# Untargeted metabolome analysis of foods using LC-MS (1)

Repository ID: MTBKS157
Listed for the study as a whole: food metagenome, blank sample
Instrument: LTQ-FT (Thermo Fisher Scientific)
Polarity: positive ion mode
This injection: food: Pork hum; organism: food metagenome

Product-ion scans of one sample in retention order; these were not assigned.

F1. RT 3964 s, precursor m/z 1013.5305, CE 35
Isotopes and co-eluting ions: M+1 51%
| m/z | rel. int. |
|---|---|
| 858.6584 | 999 |

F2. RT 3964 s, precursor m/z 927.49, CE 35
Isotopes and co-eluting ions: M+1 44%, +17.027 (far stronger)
| m/z | rel. int. |
|---|---|
| 500.6290 | 755 |
| 652.6168 | 999 |
| 665.3904 | 521 |
| 890.4320 | 443 |

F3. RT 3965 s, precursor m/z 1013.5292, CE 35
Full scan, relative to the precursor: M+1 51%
| m/z | rel. int. |
|---|---|
| 618.9747 | 527 |
| 626.7633 | 171 |
| 751.7128 | 186 |
| 996.2495 | 999 |

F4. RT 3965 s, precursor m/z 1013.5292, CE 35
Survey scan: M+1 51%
| m/z | rel. int. |
|---|---|
| 655.7077 | 505 |
| 660.7778 | 999 |
| 834.2502 | 839 |

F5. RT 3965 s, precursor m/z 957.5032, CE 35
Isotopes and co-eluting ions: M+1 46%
| m/z | rel. int. |
|---|---|
| 419.6685 | 269 |
| 485.7607 | 514 |
| 596.3151 | 999 |
| 625.9617 | 286 |
| 628.6141 | 653 |
| 664.2072 | 113 |
| 756.1906 | 230 |
| 768.3340 | 216 |
| 859.2386 | 179 |
| 871.6373 | 211 |

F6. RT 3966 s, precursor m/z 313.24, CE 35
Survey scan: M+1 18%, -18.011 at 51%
| m/z | rel. int. |
|---|---|
| 234.1142 | 20 |
| 251.2340 | 20 |
| 267.2593 | 21 |
| 271.1597 | 13 |
| 272.1656 | 14 |
| 277.2746 | 89 |
| 285.2918 | 14 |
| 295.2173 | 999 |
| 299.3116 | 15 |

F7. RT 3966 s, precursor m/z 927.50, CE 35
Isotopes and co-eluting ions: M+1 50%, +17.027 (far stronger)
| m/z | rel. int. |
|---|---|
| 688.0827 | 467 |
| 715.1004 | 999 |
| 890.9064 | 603 |
| 894.1935 | 254 |

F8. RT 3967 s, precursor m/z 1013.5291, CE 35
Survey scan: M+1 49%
| m/z | rel. int. |
|---|---|
| 704.5901 | 280 |
| 914.2915 | 999 |
| 939.5226 | 529 |

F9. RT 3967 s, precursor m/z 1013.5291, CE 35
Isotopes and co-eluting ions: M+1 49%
| m/z | rel. int. |
|---|---|
| 364.8778 | 404 |
| 611.2274 | 344 |
| 685.2742 | 463 |
| 860.6061 | 999 |

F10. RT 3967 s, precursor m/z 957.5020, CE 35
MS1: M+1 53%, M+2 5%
| m/z | rel. int. |
|---|---|
| 317.7554 | 375 |
| 429.4990 | 94 |
| 568.9594 | 613 |
| 625.5550 | 165 |
| 741.8021 | 393 |
| 745.7407 | 728 |
| 796.4500 | 96 |
| 804.0300 | 325 |
| 909.6149 | 999 |
| 937.2627 | 639 |

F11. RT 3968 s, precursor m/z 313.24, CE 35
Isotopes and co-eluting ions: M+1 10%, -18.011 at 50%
| m/z | rel. int. |
|---|---|
| 141.1313 | 14 |
| 154.9125 | 12 |
| 221.1467 | 10 |
| 237.0880 | 26 |
| 271.0887 | 21 |
| 277.2422 | 19 |
| 279.2829 | 17 |
| 281.2977 | 16 |
| 295.1098 | 999 |
| 299.2769 | 33 |

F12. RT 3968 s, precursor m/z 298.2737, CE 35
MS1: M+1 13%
| m/z | rel. int. |
|---|---|
| 280.2590 | 999 |

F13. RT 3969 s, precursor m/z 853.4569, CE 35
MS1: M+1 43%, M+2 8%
| m/z | rel. int. |
|---|---|
| 605.8555 | 500 |
| 665.0886 | 999 |
| 672.9415 | 325 |
| 690.3740 | 529 |
| 691.5704 | 520 |
| 755.5869 | 700 |
| 835.1307 | 467 |

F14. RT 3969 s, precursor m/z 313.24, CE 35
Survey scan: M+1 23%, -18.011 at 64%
| m/z | rel. int. |
|---|---|
| 203.1671 | 20 |
| 219.2228 | 14 |
| 225.1698 | 13 |
| 253.1746 | 28 |
| 271.0775 | 20 |
| 277.3044 | 70 |
| 280.1516 | 12 |
| 285.2389 | 24 |
| 295.1961 | 999 |
| 298.0021 | 12 |

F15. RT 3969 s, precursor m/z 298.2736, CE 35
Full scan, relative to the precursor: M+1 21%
| m/z | rel. int. |
|---|---|
| 280.2956 | 999 |

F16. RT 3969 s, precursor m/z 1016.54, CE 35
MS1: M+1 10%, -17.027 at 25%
| m/z | rel. int. |
|---|---|
| 717.7687 | 171 |
| 846.1631 | 232 |
| 861.5743 | 164 |
| 898.2555 | 77 |
| 919.3673 | 97 |
| 930.1875 | 386 |
| 940.3761 | 999 |

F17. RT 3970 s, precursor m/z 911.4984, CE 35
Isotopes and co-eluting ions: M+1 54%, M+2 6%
| m/z | rel. int. |
|---|---|
| 810.1487 | 999 |

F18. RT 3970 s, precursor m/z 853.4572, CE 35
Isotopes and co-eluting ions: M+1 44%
| m/z | rel. int. |
|---|---|
| 379.2519 | 727 |
| 549.8706 | 999 |
| 763.2816 | 344 |
| 797.7358 | 358 |
| 807.7401 | 179 |
| 817.2618 | 703 |

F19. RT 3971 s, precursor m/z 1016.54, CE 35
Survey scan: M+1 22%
| m/z | rel. int. |
|---|---|
| 538.4199 | 301 |
| 567.6934 | 999 |
| 607.5327 | 369 |
| 702.8611 | 416 |
| 898.2252 | 359 |

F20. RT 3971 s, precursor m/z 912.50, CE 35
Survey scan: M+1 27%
| m/z | rel. int. |
|---|---|
| 454.2017 | 999 |
| 779.7933 | 541 |
| 826.5654 | 723 |

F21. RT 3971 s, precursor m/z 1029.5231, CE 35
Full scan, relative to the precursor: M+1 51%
| m/z | rel. int. |
|---|---|
| 617.4896 | 667 |
| 673.0500 | 858 |
| 715.2555 | 999 |
| 861.5756 | 474 |

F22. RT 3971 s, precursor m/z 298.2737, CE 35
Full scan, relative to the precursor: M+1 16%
| m/z | rel. int. |
|---|---|
| 280.2560 | 999 |

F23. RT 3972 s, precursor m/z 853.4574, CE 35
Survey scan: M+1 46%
| m/z | rel. int. |
|---|---|
| 267.2647 | 113 |
| 423.1198 | 53 |
| 714.5545 | 999 |
| 755.4096 | 197 |
| 817.5390 | 504 |
| 834.6395 | 91 |

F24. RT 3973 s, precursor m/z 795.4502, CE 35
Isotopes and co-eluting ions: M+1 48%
| m/z | rel. int. |
|---|---|
| 421.4818 | 357 |
| 429.1606 | 60 |
| 439.5085 | 493 |
| 579.4777 | 195 |
| 597.3829 | 999 |
| 615.1013 | 532 |
| 619.1696 | 38 |
| 693.1606 | 35 |
| 729.6272 | 108 |
| 775.7980 | 124 |

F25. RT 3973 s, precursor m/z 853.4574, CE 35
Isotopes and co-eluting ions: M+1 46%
| m/z | rel. int. |
|---|---|
| 499.4002 | 440 |
| 617.3231 | 227 |
| 718.6268 | 999 |
| 750.0456 | 286 |
| 793.5601 | 302 |

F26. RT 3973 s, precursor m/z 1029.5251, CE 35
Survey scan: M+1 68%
| m/z | rel. int. |
|---|---|
| 515.2177 | 361 |
| 573.3220 | 285 |
| 843.5625 | 964 |
| 884.0239 | 999 |

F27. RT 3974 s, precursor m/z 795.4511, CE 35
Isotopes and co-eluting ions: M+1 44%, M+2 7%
| m/z | rel. int. |
|---|---|
| 245.2579 | 63 |
| 307.2327 | 27 |
| 381.3944 | 48 |
| 421.4800 | 277 |
| 439.3865 | 622 |
| 579.3868 | 82 |
| 597.3327 | 999 |
| 615.1906 | 366 |
| 730.1082 | 123 |
| 777.6911 | 24 |

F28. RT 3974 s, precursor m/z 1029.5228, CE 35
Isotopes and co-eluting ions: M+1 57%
| m/z | rel. int. |
|---|---|
| 362.8571 | 433 |
| 369.4203 | 225 |
| 639.3892 | 290 |
| 697.3954 | 876 |
| 867.5984 | 183 |
| 986.6478 | 249 |
| 1010.6130 | 999 |

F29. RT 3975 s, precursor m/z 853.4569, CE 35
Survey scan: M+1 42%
| m/z | rel. int. |
|---|---|
| 423.2977 | 359 |
| 675.5329 | 999 |
| 690.3493 | 198 |
| 693.4509 | 506 |
| 709.7160 | 214 |
| 730.4313 | 275 |
| 736.2326 | 286 |
| 738.6290 | 497 |
| 800.8287 | 899 |
| 818.3190 | 415 |

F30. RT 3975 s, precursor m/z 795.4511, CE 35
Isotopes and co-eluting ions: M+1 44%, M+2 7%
| m/z | rel. int. |
|---|---|
| 421.3987 | 321 |
| 422.3926 | 369 |
| 439.3565 | 795 |
| 440.3252 | 761 |
| 579.6151 | 295 |
| 580.6214 | 276 |
| 597.3417 | 999 |
| 598.2599 | 711 |
| 616.2769 | 242 |
| 778.6060 | 262 |

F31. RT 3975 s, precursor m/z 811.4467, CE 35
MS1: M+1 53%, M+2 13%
| m/z | rel. int. |
|---|---|
| 427.8781 | 115 |
| 437.4366 | 194 |
| 455.4176 | 999 |
| 480.0705 | 58 |
| 595.4141 | 128 |
| 613.3983 | 922 |
| 631.0414 | 160 |
| 725.5345 | 159 |
| 778.5621 | 236 |
| 792.8395 | 170 |

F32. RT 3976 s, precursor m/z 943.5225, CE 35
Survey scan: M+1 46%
| m/z | rel. int. |
|---|---|
| 441.4122 | 205 |
| 513.0331 | 42 |
| 581.5383 | 158 |
| 599.2129 | 534 |
| 605.0974 | 23 |
| 613.2883 | 29 |
| 616.9955 | 209 |
| 797.1830 | 999 |
| 819.7160 | 140 |
| 907.1436 | 119 |

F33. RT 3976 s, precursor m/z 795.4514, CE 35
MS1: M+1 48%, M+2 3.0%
| m/z | rel. int. |
|---|---|
| 363.2187 | 26 |
| 381.3732 | 86 |
| 403.4700 | 160 |
| 439.3943 | 963 |
| 579.7112 | 31 |
| 597.4506 | 999 |
| 615.7479 | 133 |
| 633.2893 | 117 |
| 661.2889 | 16 |
| 715.3322 | 45 |

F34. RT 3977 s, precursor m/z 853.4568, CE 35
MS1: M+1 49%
| m/z | rel. int. |
|---|---|
| 482.1153 | 618 |
| 582.6282 | 101 |
| 721.6706 | 685 |
| 774.9773 | 190 |
| 818.5289 | 171 |
| 836.4084 | 999 |

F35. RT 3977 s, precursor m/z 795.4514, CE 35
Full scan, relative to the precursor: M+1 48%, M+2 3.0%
| m/z | rel. int. |
|---|---|
| 421.5065 | 253 |
| 422.3436 | 130 |
| 439.4195 | 522 |
| 440.3179 | 773 |
| 580.6876 | 121 |
| 597.5229 | 282 |
| 598.4191 | 999 |
| 616.2988 | 280 |
| 752.6513 | 181 |
| 778.4067 | 107 |

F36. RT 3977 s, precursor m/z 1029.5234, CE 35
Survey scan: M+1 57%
| m/z | rel. int. |
|---|---|
| 701.9456 | 412 |
| 834.7266 | 999 |
| 1013.5858 | 341 |

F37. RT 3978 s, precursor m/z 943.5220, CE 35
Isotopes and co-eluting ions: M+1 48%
| m/z | rel. int. |
|---|---|
| 311.2882 | 326 |
| 424.6586 | 175 |
| 425.6941 | 116 |
| 581.5538 | 157 |
| 599.1229 | 164 |
| 617.1824 | 276 |
| 635.2226 | 156 |
| 775.0197 | 277 |
| 796.7581 | 494 |
| 797.3825 | 999 |

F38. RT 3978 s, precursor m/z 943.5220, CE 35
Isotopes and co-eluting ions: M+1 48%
| m/z | rel. int. |
|---|---|
| 341.0599 | 139 |
| 600.2866 | 544 |
| 606.6802 | 482 |
| 747.3262 | 157 |
| 798.1246 | 999 |
| 814.0751 | 936 |
| 868.8096 | 317 |
| 926.6596 | 318 |

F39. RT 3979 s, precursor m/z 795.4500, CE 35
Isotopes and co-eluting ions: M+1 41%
| m/z | rel. int. |
|---|---|
| 421.4767 | 190 |
| 439.3943 | 233 |
| 440.4977 | 460 |
| 525.9706 | 184 |
| 548.4294 | 193 |
| 580.3920 | 236 |
| 597.4083 | 341 |
| 598.3729 | 999 |
| 615.3384 | 203 |
| 616.5065 | 304 |

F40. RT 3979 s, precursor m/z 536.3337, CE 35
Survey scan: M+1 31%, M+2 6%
| m/z | rel. int. |
|---|---|
| 344.2961 | 13 |
| 423.7980 | 13 |
| 500.2090 | 60 |
| 518.3024 | 999 |

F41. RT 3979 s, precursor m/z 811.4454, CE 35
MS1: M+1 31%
| m/z | rel. int. |
|---|---|
| 289.2233 | 117 |
| 335.4032 | 129 |
| 437.3893 | 286 |
| 454.7183 | 201 |
| 455.4334 | 999 |
| 472.3182 | 145 |
| 543.5087 | 215 |
| 613.3762 | 948 |
| 631.1595 | 124 |
| 753.5272 | 159 |

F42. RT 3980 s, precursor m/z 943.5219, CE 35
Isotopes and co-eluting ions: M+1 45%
| m/z | rel. int. |
|---|---|
| 423.4344 | 195 |
| 552.2035 | 188 |
| 581.4296 | 160 |
| 599.3069 | 999 |
| 617.2442 | 444 |
| 706.3687 | 167 |
| 763.0277 | 189 |
| 797.1085 | 706 |
| 800.3089 | 245 |
| 905.1885 | 197 |

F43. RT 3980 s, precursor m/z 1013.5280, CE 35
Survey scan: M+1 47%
| m/z | rel. int. |
|---|---|
| 330.7491 | 999 |
| 923.6604 | 842 |
| 995.0178 | 724 |

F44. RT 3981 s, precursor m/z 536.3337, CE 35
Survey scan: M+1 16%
| m/z | rel. int. |
|---|---|
| 179.1982 | 16 |
| 491.9904 | 13 |
| 500.2184 | 56 |
| 518.4057 | 999 |

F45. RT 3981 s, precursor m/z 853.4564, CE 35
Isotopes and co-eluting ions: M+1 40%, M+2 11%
| m/z | rel. int. |
|---|---|
| 449.3775 | 246 |
| 581.3943 | 999 |
| 599.4162 | 165 |
| 669.8672 | 259 |
| 675.4109 | 622 |
| 703.4236 | 165 |
| 780.4118 | 170 |
| 812.7562 | 234 |
| 833.4943 | 670 |
| 837.4307 | 403 |

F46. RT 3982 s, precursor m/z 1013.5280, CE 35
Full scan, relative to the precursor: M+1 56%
| m/z | rel. int. |
|---|---|
| 656.6329 | 49 |
| 770.4521 | 196 |
| 867.6379 | 316 |
| 925.0579 | 296 |
| 939.9484 | 619 |
| 949.0723 | 999 |
| 987.7339 | 157 |

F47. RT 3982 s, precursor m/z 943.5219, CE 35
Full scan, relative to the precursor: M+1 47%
| m/z | rel. int. |
|---|---|
| 404.4781 | 378 |
| 616.8856 | 444 |
| 698.2275 | 451 |
| 775.4730 | 766 |
| 776.3161 | 315 |
| 798.3284 | 999 |
| 817.1374 | 481 |
| 858.3395 | 332 |
| 908.2427 | 446 |
| 926.5565 | 281 |

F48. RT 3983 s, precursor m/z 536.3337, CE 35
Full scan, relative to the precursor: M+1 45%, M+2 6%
| m/z | rel. int. |
|---|---|
| 184.1877 | 16 |
| 443.1714 | 10 |
| 500.3183 | 47 |
| 518.4087 | 999 |

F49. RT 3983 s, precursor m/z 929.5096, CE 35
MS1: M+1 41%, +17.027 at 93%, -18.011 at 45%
| m/z | rel. int. |
|---|---|
| 494.5600 | 486 |
| 672.9254 | 180 |
| 715.1392 | 404 |
| 787.9010 | 386 |
| 797.1980 | 463 |
| 847.2169 | 353 |
| 883.1340 | 415 |
| 893.1837 | 999 |
| 897.4718 | 115 |
| 911.4147 | 870 |

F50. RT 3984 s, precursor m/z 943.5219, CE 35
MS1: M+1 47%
| m/z | rel. int. |
|---|---|
| 309.3405 | 100 |
| 440.9669 | 144 |
| 442.2454 | 137 |
| 600.2645 | 400 |
| 634.8533 | 316 |
| 776.5329 | 705 |
| 797.1688 | 999 |
| 798.4518 | 132 |
| 884.4809 | 128 |
| 907.9505 | 557 |

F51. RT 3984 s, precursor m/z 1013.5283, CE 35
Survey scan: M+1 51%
| m/z | rel. int. |
|---|---|
| 266.3324 | 321 |
| 440.2398 | 684 |
| 554.2006 | 491 |
| 670.5568 | 999 |
| 995.4456 | 667 |

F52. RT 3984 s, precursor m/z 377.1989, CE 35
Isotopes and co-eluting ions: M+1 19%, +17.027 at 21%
| m/z | rel. int. |
|---|---|
| 155.1173 | 26 |
| 165.9524 | 65 |
| 173.1991 | 44 |
| 253.8651 | 29 |
| 295.3560 | 43 |
| 313.7095 | 41 |
| 331.1914 | 76 |
| 341.2031 | 233 |
| 359.0413 | 999 |
| 360.2951 | 92 |

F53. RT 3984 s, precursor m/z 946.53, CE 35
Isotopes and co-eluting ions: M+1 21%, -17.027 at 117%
| m/z | rel. int. |
|---|---|
| 552.1580 | 103 |
| 686.5952 | 956 |
| 688.7327 | 179 |
| 775.4246 | 234 |
| 793.2139 | 420 |
| 816.2438 | 290 |
| 820.4485 | 380 |
| 833.1561 | 67 |
| 848.8703 | 88 |
| 928.3221 | 999 |

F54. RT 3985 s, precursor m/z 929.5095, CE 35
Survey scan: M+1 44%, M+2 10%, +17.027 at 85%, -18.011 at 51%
| m/z | rel. int. |
|---|---|
| 464.6519 | 331 |
| 599.3948 | 999 |
| 661.6082 | 552 |
| 797.1994 | 524 |
| 797.8199 | 637 |
| 813.5148 | 428 |
| 853.7701 | 457 |
| 893.5720 | 474 |
| 901.2714 | 274 |

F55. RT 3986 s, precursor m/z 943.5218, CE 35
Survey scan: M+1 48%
| m/z | rel. int. |
|---|---|
| 513.1105 | 125 |
| 600.6346 | 292 |
| 605.1534 | 117 |
| 616.9536 | 435 |
| 776.5347 | 169 |
| 785.9828 | 323 |
| 797.2231 | 262 |
| 798.3400 | 295 |
| 908.6491 | 123 |
| 928.0104 | 999 |

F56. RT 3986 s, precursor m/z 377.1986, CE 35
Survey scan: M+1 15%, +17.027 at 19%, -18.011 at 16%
| m/z | rel. int. |
|---|---|
| 254.1628 | 13 |
| 341.2319 | 56 |
| 341.9520 | 24 |
| 359.1398 | 999 |
| 360.0291 | 38 |

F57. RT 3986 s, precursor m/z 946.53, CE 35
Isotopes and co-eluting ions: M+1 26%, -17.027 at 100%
| m/z | rel. int. |
|---|---|
| 647.5414 | 450 |
| 798.8260 | 223 |
| 927.1143 | 999 |

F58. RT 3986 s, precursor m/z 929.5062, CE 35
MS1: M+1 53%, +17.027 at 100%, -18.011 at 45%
| m/z | rel. int. |
|---|---|
| 466.3403 | 224 |
| 545.6703 | 999 |
| 630.4637 | 514 |
| 739.0915 | 422 |
| 755.2845 | 131 |
| 847.2526 | 161 |
| 878.4716 | 419 |
| 911.4545 | 985 |

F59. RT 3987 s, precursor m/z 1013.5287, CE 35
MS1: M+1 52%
| m/z | rel. int. |
|---|---|
| 452.0038 | 97 |
| 812.5077 | 114 |
| 850.6124 | 203 |
| 876.5459 | 999 |

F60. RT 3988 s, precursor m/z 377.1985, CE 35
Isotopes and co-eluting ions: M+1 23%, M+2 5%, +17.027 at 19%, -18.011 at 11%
| m/z | rel. int. |
|---|---|
| 277.1749 | 39 |
| 294.1248 | 18 |
| 295.3636 | 31 |
| 341.2048 | 25 |
| 342.2363 | 30 |
| 353.8150 | 10 |
| 359.2133 | 999 |

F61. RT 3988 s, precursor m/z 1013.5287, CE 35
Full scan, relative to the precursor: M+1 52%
| m/z | rel. int. |
|---|---|
| 306.0891 | 706 |
| 402.7789 | 216 |
| 633.2545 | 105 |
| 682.5811 | 588 |
| 755.3046 | 999 |
| 895.1681 | 935 |

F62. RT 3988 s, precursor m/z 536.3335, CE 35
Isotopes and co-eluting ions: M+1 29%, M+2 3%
| m/z | rel. int. |
|---|---|
| 519.3943 | 999 |
| 528.6560 | 11 |

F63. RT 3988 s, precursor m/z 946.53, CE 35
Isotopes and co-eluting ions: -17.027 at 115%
| m/z | rel. int. |
|---|---|
| 611.2436 | 273 |
| 672.9637 | 478 |
| 694.4554 | 218 |
| 706.5370 | 257 |
| 748.4819 | 321 |
| 802.0750 | 559 |
| 817.8235 | 570 |
| 824.4862 | 999 |
| 908.2264 | 391 |
| 928.9780 | 363 |

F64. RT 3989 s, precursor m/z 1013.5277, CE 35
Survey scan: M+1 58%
| m/z | rel. int. |
|---|---|
| 636.9128 | 124 |
| 652.4404 | 433 |
| 986.2166 | 483 |
| 995.9729 | 999 |

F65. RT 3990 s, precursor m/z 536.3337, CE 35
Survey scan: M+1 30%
| m/z | rel. int. |
|---|---|
| 432.3544 | 16 |
| 491.3371 | 16 |
| 498.2529 | 18 |
| 501.4717 | 31 |
| 518.3524 | 24 |
| 519.4390 | 999 |

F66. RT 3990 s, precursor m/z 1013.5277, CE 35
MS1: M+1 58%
| m/z | rel. int. |
|---|---|
| 899.6013 | 752 |
| 946.7834 | 999 |

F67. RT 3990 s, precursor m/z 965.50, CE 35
| m/z | rel. int. |
|---|---|
| 331.0802 | 363 |
| 407.3006 | 189 |
| 507.2699 | 891 |
| 523.2915 | 319 |
| 541.3808 | 388 |
| 602.2455 | 184 |
| 657.6872 | 282 |
| 819.5211 | 999 |
| 925.4970 | 240 |
| 932.4089 | 182 |

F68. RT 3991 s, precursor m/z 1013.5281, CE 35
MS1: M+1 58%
| m/z | rel. int. |
|---|---|
| 820.3680 | 409 |
| 888.3667 | 511 |
| 932.1978 | 218 |
| 951.7034 | 999 |
| 979.2207 | 298 |
| 1007.2202 | 670 |

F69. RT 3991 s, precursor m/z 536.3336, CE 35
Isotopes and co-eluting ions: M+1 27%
| m/z | rel. int. |
|---|---|
| 349.3279 | 15 |
| 445.1055 | 32 |
| 494.1091 | 12 |
| 501.2973 | 25 |
| 519.4102 | 999 |

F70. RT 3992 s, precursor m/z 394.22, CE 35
| m/z | rel. int. |
|---|---|
| 190.1224 | 25 |
| 277.1608 | 63 |
| 295.2393 | 23 |
| 317.2413 | 23 |
| 333.1553 | 20 |
| 359.1339 | 919 |
| 362.2301 | 21 |
| 363.0391 | 38 |
| 375.8224 | 76 |
| 376.9365 | 999 |

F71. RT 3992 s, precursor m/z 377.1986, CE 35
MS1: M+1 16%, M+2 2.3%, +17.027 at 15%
| m/z | rel. int. |
|---|---|
| 178.9428 | 67 |
| 183.2256 | 44 |
| 216.8266 | 52 |
| 223.0986 | 53 |
| 278.1517 | 45 |
| 296.3642 | 52 |
| 318.3667 | 39 |
| 328.8987 | 45 |
| 360.1916 | 999 |
| 361.0696 | 79 |

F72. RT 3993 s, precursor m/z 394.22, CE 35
| m/z | rel. int. |
|---|---|
| 214.9846 | 26 |
| 286.0779 | 32 |
| 295.2347 | 43 |
| 296.2444 | 22 |
| 319.1391 | 20 |
| 327.3025 | 41 |
| 341.1672 | 18 |
| 359.2480 | 999 |
| 377.1911 | 885 |
| 385.3724 | 24 |

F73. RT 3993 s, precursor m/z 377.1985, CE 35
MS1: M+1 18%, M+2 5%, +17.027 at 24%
| m/z | rel. int. |
|---|---|
| 177.1403 | 77 |
| 278.7991 | 192 |
| 287.8684 | 150 |
| 329.1613 | 133 |
| 342.2569 | 180 |
| 342.9725 | 72 |
| 359.6718 | 360 |
| 360.3429 | 999 |
| 361.4058 | 230 |
| 369.0121 | 307 |

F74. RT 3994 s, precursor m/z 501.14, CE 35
| m/z | rel. int. |
|---|---|
| 302.7152 | 363 |
| 320.7655 | 900 |
| 324.8881 | 705 |
| 338.7697 | 999 |
| 369.3823 | 203 |
| 429.8594 | 333 |
| 441.2886 | 329 |
| 465.2791 | 142 |
| 482.1845 | 393 |
| 482.9012 | 987 |

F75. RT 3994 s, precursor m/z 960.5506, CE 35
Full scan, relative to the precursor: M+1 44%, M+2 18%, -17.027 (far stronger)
| m/z | rel. int. |
|---|---|
| 528.5361 | 148 |
| 561.0853 | 310 |
| 599.4814 | 285 |
| 618.2610 | 447 |
| 713.4417 | 131 |
| 728.2466 | 551 |
| 857.5408 | 999 |
| 911.4191 | 730 |
| 916.6971 | 249 |
| 924.7455 | 203 |

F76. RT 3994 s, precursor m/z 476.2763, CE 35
| m/z | rel. int. |
|---|---|
| 261.2427 | 160 |
| 304.1948 | 32 |
| 317.3547 | 62 |
| 335.2841 | 661 |
| 415.2958 | 418 |
| 433.0421 | 67 |
| 440.2339 | 42 |
| 457.7082 | 65 |
| 458.3106 | 999 |
| 467.0469 | 75 |

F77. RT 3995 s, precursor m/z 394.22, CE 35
| m/z | rel. int. |
|---|---|
| 229.0977 | 13 |
| 279.2230 | 12 |
| 295.1906 | 17 |
| 296.0403 | 26 |
| 335.8005 | 16 |
| 341.1175 | 24 |
| 348.2401 | 15 |
| 359.1115 | 963 |
| 376.4169 | 320 |
| 377.1325 | 999 |

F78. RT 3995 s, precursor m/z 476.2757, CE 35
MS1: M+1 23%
| m/z | rel. int. |
|---|---|
| 243.1774 | 68 |
| 261.3272 | 113 |
| 304.2845 | 29 |
| 304.9321 | 41 |
| 317.2664 | 30 |
| 335.2880 | 731 |
| 415.1828 | 398 |
| 432.9482 | 63 |
| 435.2868 | 32 |
| 458.1770 | 999 |

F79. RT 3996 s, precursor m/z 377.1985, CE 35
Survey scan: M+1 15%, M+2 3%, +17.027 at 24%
| m/z | rel. int. |
|---|---|
| 147.0901 | 28 |
| 152.9061 | 29 |
| 193.2455 | 42 |
| 289.2066 | 30 |
| 295.9627 | 28 |
| 343.0932 | 93 |
| 347.0526 | 39 |
| 351.3949 | 36 |
| 360.1727 | 999 |
| 361.3103 | 60 |

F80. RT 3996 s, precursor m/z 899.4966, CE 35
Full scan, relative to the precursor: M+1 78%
| m/z | rel. int. |
|---|---|
| 469.1403 | 999 |
| 501.0179 | 361 |
| 527.1808 | 192 |
| 533.3369 | 331 |
| 546.3574 | 137 |
| 773.5527 | 591 |
| 823.8135 | 169 |
| 856.7308 | 307 |
| 880.3831 | 230 |
| 882.0151 | 446 |

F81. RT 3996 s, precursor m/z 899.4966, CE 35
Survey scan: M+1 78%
| m/z | rel. int. |
|---|---|
| 515.8258 | 300 |
| 547.2005 | 152 |
| 661.3626 | 78 |
| 672.6219 | 80 |
| 772.3373 | 66 |
| 828.1531 | 999 |
| 828.7670 | 383 |
| 864.6345 | 379 |
| 881.8997 | 470 |

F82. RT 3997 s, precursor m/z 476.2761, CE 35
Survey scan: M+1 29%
| m/z | rel. int. |
|---|---|
| 202.1108 | 15 |
| 243.1977 | 41 |
| 261.3275 | 98 |
| 272.9837 | 25 |
| 335.2701 | 419 |
| 415.1678 | 513 |
| 415.7724 | 13 |
| 433.1516 | 39 |
| 458.3104 | 999 |
| 467.2293 | 24 |

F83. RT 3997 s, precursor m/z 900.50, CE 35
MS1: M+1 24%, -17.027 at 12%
| m/z | rel. int. |
|---|---|
| 625.6631 | 333 |
| 685.3643 | 905 |
| 708.6723 | 236 |
| 725.5417 | 277 |
| 741.6245 | 856 |
| 797.1532 | 227 |
| 803.7697 | 866 |
| 819.7866 | 999 |
| 848.5516 | 674 |
| 864.6720 | 316 |

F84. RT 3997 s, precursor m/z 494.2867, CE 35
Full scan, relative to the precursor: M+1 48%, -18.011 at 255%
| m/z | rel. int. |
|---|---|
| 325.1749 | 193 |
| 370.1801 | 160 |
| 396.0927 | 190 |
| 443.1361 | 150 |
| 448.1768 | 259 |
| 457.7956 | 161 |
| 466.4709 | 718 |
| 475.4164 | 994 |
| 476.1668 | 999 |
| 476.7723 | 516 |

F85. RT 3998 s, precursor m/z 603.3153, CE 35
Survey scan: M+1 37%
| m/z | rel. int. |
|---|---|
| 285.2564 | 402 |
| 332.7871 | 527 |
| 460.9609 | 380 |
| 465.5609 | 999 |
| 485.5143 | 371 |
| 571.1548 | 383 |
| 581.1202 | 578 |
| 584.5840 | 653 |
| 585.2229 | 817 |
| 593.5107 | 614 |

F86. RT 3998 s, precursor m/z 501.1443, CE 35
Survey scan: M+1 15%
| m/z | rel. int. |
|---|---|
| 179.0809 | 112 |
| 301.3775 | 165 |
| 303.0536 | 105 |
| 321.1993 | 485 |
| 325.2317 | 130 |
| 338.9261 | 781 |
| 429.9571 | 226 |
| 457.1821 | 244 |
| 482.3803 | 680 |
| 483.1708 | 999 |

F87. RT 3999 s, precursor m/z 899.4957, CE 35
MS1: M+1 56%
| m/z | rel. int. |
|---|---|
| 738.1725 | 295 |
| 768.2103 | 445 |
| 816.6098 | 999 |
| 872.7966 | 99 |
| 881.6771 | 499 |
| 882.2996 | 233 |

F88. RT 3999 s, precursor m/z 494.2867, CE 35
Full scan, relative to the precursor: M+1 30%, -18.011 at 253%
| m/z | rel. int. |
|---|---|
| 171.0321 | 98 |
| 353.3679 | 182 |
| 356.3883 | 317 |
| 416.2862 | 234 |
| 444.9743 | 342 |
| 449.3084 | 128 |
| 453.7918 | 202 |
| 458.9423 | 220 |
| 466.3733 | 137 |
| 476.4405 | 999 |

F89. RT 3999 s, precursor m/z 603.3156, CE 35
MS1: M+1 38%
| m/z | rel. int. |
|---|---|
| 227.0738 | 999 |
| 351.8238 | 371 |
| 415.0858 | 266 |
| 464.1270 | 274 |
| 537.7559 | 225 |
| 557.2953 | 448 |
| 558.7071 | 248 |
| 570.3831 | 186 |
| 576.8828 | 213 |
| 584.8528 | 850 |

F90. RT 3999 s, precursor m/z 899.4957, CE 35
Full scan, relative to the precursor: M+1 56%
| m/z | rel. int. |
|---|---|
| 472.0342 | 207 |
| 584.1506 | 376 |
| 773.3157 | 509 |
| 785.6062 | 425 |
| 798.8072 | 347 |
| 812.4914 | 246 |
| 852.5361 | 563 |
| 863.0808 | 409 |
| 883.5989 | 823 |
| 892.9346 | 999 |

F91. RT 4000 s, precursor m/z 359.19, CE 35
| m/z | rel. int. |
|---|---|
| 149.0573 | 71 |
| 153.0132 | 50 |
| 213.1337 | 46 |
| 241.2129 | 149 |
| 259.2159 | 63 |
| 277.2521 | 999 |
| 295.2795 | 111 |
| 323.3924 | 52 |
| 340.7530 | 98 |
| 341.3705 | 330 |

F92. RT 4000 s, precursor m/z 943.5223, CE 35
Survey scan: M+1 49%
| m/z | rel. int. |
|---|---|
| 441.2151 | 586 |
| 509.3610 | 821 |
| 599.6578 | 852 |
| 609.4726 | 115 |
| 825.4173 | 298 |
| 830.7045 | 345 |
| 843.5261 | 999 |
| 857.1284 | 462 |

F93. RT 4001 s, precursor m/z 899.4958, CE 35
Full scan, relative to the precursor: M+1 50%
| m/z | rel. int. |
|---|---|
| 500.7656 | 999 |
| 592.5682 | 443 |
| 863.5541 | 430 |

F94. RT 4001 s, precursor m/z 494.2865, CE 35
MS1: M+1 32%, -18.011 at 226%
| m/z | rel. int. |
|---|---|
| 311.2382 | 197 |
| 326.9712 | 184 |
| 374.3213 | 201 |
| 410.0591 | 250 |
| 413.4887 | 239 |
| 440.8520 | 327 |
| 452.9426 | 220 |
| 466.2820 | 228 |
| 475.4810 | 999 |
| 476.5832 | 619 |

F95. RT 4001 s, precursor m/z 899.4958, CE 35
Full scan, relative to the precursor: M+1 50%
| m/z | rel. int. |
|---|---|
| 472.1723 | 87 |
| 579.2086 | 105 |
| 617.6531 | 238 |
| 674.7257 | 127 |
| 782.5530 | 999 |
| 824.6818 | 577 |
| 841.6224 | 894 |

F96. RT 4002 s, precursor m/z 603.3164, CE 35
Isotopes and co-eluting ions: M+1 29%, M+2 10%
| m/z | rel. int. |
|---|---|
| 197.9901 | 803 |
| 209.2506 | 170 |
| 227.0459 | 902 |
| 263.7897 | 179 |
| 305.2484 | 144 |
| 378.9678 | 649 |
| 415.1950 | 964 |
| 429.5048 | 196 |
| 505.3968 | 663 |
| 543.1409 | 999 |

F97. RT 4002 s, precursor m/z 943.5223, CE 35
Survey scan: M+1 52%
| m/z | rel. int. |
|---|---|
| 441.3126 | 321 |
| 581.3940 | 365 |
| 599.3881 | 556 |
| 609.1632 | 330 |
| 617.2697 | 999 |
| 796.6537 | 266 |
| 797.4498 | 955 |
| 845.8677 | 237 |
| 907.4740 | 375 |
| 925.5153 | 289 |

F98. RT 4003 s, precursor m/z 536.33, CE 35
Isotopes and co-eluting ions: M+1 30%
| m/z | rel. int. |
|---|---|
| 500.5279 | 26 |
| 518.3439 | 999 |

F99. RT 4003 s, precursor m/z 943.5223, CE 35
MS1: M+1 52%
| m/z | rel. int. |
|---|---|
| 513.6716 | 215 |
| 516.2000 | 337 |
| 569.0987 | 267 |
| 681.4296 | 999 |
| 734.4531 | 87 |
| 847.2997 | 266 |
| 850.8373 | 286 |
| 927.2075 | 390 |

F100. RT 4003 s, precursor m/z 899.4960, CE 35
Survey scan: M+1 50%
| m/z | rel. int. |
|---|---|
| 360.4355 | 655 |
| 525.2505 | 539 |
| 631.6381 | 855 |
| 724.5639 | 698 |
| 743.5739 | 652 |
| 779.6570 | 566 |
| 820.4731 | 484 |
| 874.1235 | 853 |
| 875.7968 | 999 |
| 882.7552 | 706 |
